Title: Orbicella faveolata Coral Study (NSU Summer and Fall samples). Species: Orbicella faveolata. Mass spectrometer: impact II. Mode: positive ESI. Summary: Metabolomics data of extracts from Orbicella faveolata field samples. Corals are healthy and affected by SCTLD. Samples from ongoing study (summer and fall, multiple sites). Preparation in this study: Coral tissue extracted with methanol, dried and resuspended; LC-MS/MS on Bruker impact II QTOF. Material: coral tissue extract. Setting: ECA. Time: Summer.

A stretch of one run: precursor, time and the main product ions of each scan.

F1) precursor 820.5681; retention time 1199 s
820.570 300
818.602 66
184.073 999
146.982 22
132.102 116
104.107 373

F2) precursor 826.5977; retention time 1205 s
826.601 166
824.644 66
823.638 55
184.073 999
104.107 132

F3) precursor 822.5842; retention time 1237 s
822.585 999
184.073 288
178.107 56
132.102 291
104.107 903

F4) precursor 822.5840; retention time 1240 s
822.586 999
184.073 335
132.102 317
104.107 918
86.096 46

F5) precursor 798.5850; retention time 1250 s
798.584 160
796.618 139
184.073 999
132.102 49
104.107 175

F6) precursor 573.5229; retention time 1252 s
573.522 999
179.143 635
123.080 130
95.085 62
81.070 37

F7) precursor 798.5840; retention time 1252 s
798.585 221
796.618 147
184.073 999
132.102 71
104.107 218
86.096 46

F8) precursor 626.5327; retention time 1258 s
626.533 964
311.221 75
181.158 50
144.102 103
85.028 999

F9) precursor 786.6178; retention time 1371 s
786.618 305
784.580 112
498.378 80
184.073 999
86.097 48

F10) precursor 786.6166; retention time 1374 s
786.620 326
784.581 88
498.379 104
184.073 999
86.097 43

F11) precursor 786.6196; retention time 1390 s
786.617 368
784.582 85
236.150 112
184.073 999
86.097 51
